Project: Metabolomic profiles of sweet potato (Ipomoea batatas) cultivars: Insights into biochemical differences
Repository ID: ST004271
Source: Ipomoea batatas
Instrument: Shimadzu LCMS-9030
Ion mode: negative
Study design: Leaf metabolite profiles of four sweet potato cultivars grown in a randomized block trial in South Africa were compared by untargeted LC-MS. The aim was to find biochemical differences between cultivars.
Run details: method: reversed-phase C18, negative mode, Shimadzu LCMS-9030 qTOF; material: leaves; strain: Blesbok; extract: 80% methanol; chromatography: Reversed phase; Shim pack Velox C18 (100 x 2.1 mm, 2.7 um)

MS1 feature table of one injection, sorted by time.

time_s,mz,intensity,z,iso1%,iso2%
197,707.8257,1.7e3,-,-,-
197,707.6379,1.2e3,1,55,-
197,707.5021,1.3e3,-,-,-
197,353.6366,1.2e3,-,-,-
197,352.0775,1.1e3,-,-,-
198,191.1373,1.6e3,-,-,-
198,707.9031,1.3e3,-,-,-
198,353.3666,1.1e3,-,-,-
198,707.9483,9.1e2,-,-,-
198,417.1033,8.2e2,-,-,-
198,707.3450,2.9e3,-,-,-
198,708.3283,1.9e3,-,-,-
198,465.0722,1.4e3,-,-,-
198,423.0813,9.2e2,-,-,-
199,411.0471,2.8e3,-,-,-
199,728.1578,2.6e3,-,-,-
199,353.6947,1.1e3,-,-,-
199,353.8012,8.3e2,-,-,-
199,391.0458,1.1e3,-,-,-
200,612.1663,1.4e3,-,-,-
200,443.0582,2.2e3,-,-,-
200,437.0435,1.3e3,-,-,-
200,367.1040,1.4e3,-,-,-
201,413.0448,1.3e3,-,-,-
201,665.1743,9.9e2,-,-,-
201,412.0504,8.3e2,-,-,-
202,492.1518,1.3e3,-,-,-
202,587.1449,1.8e3,1,36,-
202,270.9920,1.5e3,-,-,-
202,353.5163,1.0e3,-,-,-
202,401.1002,2.4e3,-,-,-
202,376.0737,1.6e3,-,-,-
202,707.3281,1.3e3,-,-,-
202,636.1394,8.5e2,-,-,-
203,416.0839,2.2e3,-,-,-
203,390.0685,2.0e3,-,-,-
203,392.0657,8.6e2,-,-,-
203,411.1280,1.1e3,-,-,-
204,509.1304,1.4e3,-,-,-
204,192.0381,1.2e3,-,-,-
204,353.5384,8.7e2,-,-,-
204,176.0113,8.6e2,-,-,-
204,511.1468,1.2e3,-,-,-
204,449.0845,9.0e2,-,-,-
204,391.0625,3.3e3,-,-,-
204,343.0879,1.1e3,-,-,-
204,329.0899,1.0e3,-,-,-
204,433.0438,9.8e2,-,-,-
204,478.1573,1.3e3,-,-,-
204,696.1870,1.2e3,-,-,-
205,604.1685,2.2e3,-,-,-
205,717.1659,1.3e3,-,-,-
205,428.0926,9.8e2,-,-,-
205,695.1841,3.2e3,-,-,-
205,460.1545,1.0e3,-,-,-
205,385.1146,2.2e3,1,27,-
205,337.0935,1.4e3,-,-,-
205,346.1147,9.4e2,-,-,-
206,206.0823,2.2e3,-,-,-
206,357.1186,1.4e3,-,-,-
206,515.1398,1.1e3,-,-,-
206,769.2067,1.2e3,-,-,-
206,300.1090,1.1e3,-,-,-
206,545.1502,1.1e3,-,-,-
206,387.1173,8.5e2,-,-,-
206,409.0761,1.5e3,-,-,-
207,737.1950,2.0e3,1,54,-
207,467.1264,1.6e3,-,-,-
207,315.1085,1.9e3,-,-,-
207,439.0883,1.0e3,-,-,-
207,473.1315,1.0e3,-,-,-
207,383.1925,8.1e2,-,-,-
207,723.1782,9.8e2,-,-,-
207,413.1672,9.4e2,-,-,-
207,423.0923,1.0e3,-,-,-
207,501.1318,8.6e2,-,-,-
208,417.1041,9.6e2,-,-,-
208,466.0208,1.5e3,-,-,-
208,403.1615,1.1e3,-,-,-
208,585.6313,8.3e2,-,-,-
208,595.1317,9.6e2,-,-,-
208,305.1754,1.7e3,-,-,-
208,447.1877,9.9e2,-,-,-
208,499.1114,9.6e2,-,-,-
209,467.0157,1.1e3,-,-,-
209,371.0968,1.4e3,-,-,-
209,549.1266,9.3e2,-,-,-
209,555.1128,1.9e3,1,27,-
209,363.0762,1.2e3,-,-,-
209,463.1462,1.6e3,-,-,-
209,662.1315,1.4e3,-,-,-
209,693.1350,8.7e2,-,-,-
210,909.2252,1.7e3,1,64,-
210,305.2920,9.4e2,-,-,-
210,635.1316,9.1e2,-,-,-
210,328.0550,9.0e2,-,-,-
210,441.1616,1.8e3,-,-,-
210,533.2554,1.1e3,-,-,-
210,861.1902,9.7e2,-,-,-
210,910.2285,8.8e2,-,-,-
210,636.1400,8.5e2,-,-,-
210,923.2288,2.4e3,1,37,-
210,902.2502,1.2e3,-,-,-
210,731.1488,8.2e2,-,-,-
210,452.0059,8.4e2,-,-,-
210,625.1421,3.4e3,1,34,-
210,457.1358,1.3e3,-,-,-
210,932.2239,8.1e2,-,-,-
210,596.3415,8.1e2,-,-,-
211,596.3200,1.7e3,-,-,-
211,697.1141,8.2e2,-,-,-
211,633.1304,3.3e3,1,32,-
211,971.2456,3.1e3,1,49,-
211,901.2457,2.7e3,-,-,-
211,306.1754,8.8e2,-,-,-
211,658.1575,1.8e3,-,-,-
211,192.0596,1.6e3,-,-,-
211,703.1326,1.3e3,-,-,-
211,931.2209,1.2e3,-,-,-
211,353.4836,1.2e3,-,-,-
211,933.2292,1.0e3,-,-,-
211,733.1623,8.6e2,-,-,-
211,453.0129,8.3e2,-,-,-
211,951.2436,1.1e3,-,-,-
211,979.2372,1.1e3,-,-,-
212,451.0618,2.4e3,-,-,-
212,354.2083,1.4e3,-,-,-
212,353.5399,9.2e2,-,-,-
212,760.0962,9.1e2,1,76,-
212,357.0610,1.4e3,-,-,-
212,710.1924,1.3e3,-,-,-
212,353.5535,8.8e2,-,-,-
212,595.0506,8.6e2,-,-,-
212,354.2769,8.4e2,-,-,-
212,357.0824,1.6e3,-,-,-
212,354.4837,9.0e2,-,-,-
212,305.4714,8.7e2,-,-,-
212,836.1852,8.5e2,-,-,-
212,354.3892,8.2e2,3,80,-
212,353.6772,1.2e3,-,-,-
212,354.3663,1.1e3,2,34,-
212,356.0985,1.7e3,-,-,-
212,429.1042,1.6e3,1,27,-
212,354.2319,1.2e3,-,-,-
212,354.3024,1.1e3,3,50,-
212,354.3260,8.5e2,-,-,-
212,734.1528,8.1e2,-,-,-
212,973.2676,8.1e2,-,-,-
213,353.4185,1.5e3,-,-,-
213,715.1730,1.2e3,-,-,-
213,734.1946,1.4e3,-,-,-
213,354.1858,9.8e2,2,67,-
213,756.1770,1.5e3,1,50,-
213,353.6215,1.2e3,-,-,-
213,751.1482,1.1e3,-,-,-
213,733.1422,2.1e3,1,46,-
213,761.2061,1.2e3,1,54,-
213,353.3619,1.1e3,-,-,-
213,221.0452,1.0e3,-,-,-
213,449.2033,1.8e3,-,-,-
213,714.1736,1.6e3,-,-,-
213,693.1579,1.1e3,-,-,-
213,353.3793,8.6e2,-,-,-
214,665.1458,2.6e3,1,36,-
214,715.1321,2.4e3,1,32,-
214,353.3004,1.2e3,-,-,-
214,531.2398,9.7e2,-,-,-
214,269.0820,2.4e3,-,-,-
214,763.2442,1.3e3,1,64,-
214,659.2016,1.2e3,-,-,-
214,738.1685,2.9e3,1,58,25
214,505.1560,1.0e3,-,-,-
214,673.1814,1.7e3,-,-,-
214,737.1396,1.2e3,-,-,-
214,768.2724,1.1e3,-,-,-
214,613.1375,9.5e2,-,-,-
214,403.0676,9.0e2,-,-,-
214,425.0493,8.6e2,-,-,-
215,404.1507,1.8e3,-,-,-
215,395.0372,1.2e3,-,-,-
215,885.2115,3.3e3,1,50,-
215,515.1322,2.3e3,-,-,-
215,533.2318,1.5e3,-,-,-
215,267.0666,1.3e3,-,-,-
215,527.0513,1.1e3,-,-,-
215,509.1307,1.1e3,-,-,-
215,887.2258,2.7e3,-,-,-
215,393.0388,2.2e3,-,-,-
215,373.0936,1.4e3,-,-,-
215,405.0814,1.2e3,-,-,-
215,532.2292,9.2e2,-,-,-
215,890.1865,8.9e2,-,-,-
215,907.1922,8.3e2,-,-,-
215,406.1657,2.8e3,1,36,-
215,745.2365,2.0e3,-,-,-
215,678.1599,1.2e3,-,-,-
215,565.1574,1.2e3,-,-,-
215,674.1856,8.6e2,-,-,-
215,475.1445,8.5e2,-,-,-
216,679.1615,8.9e2,-,-,-
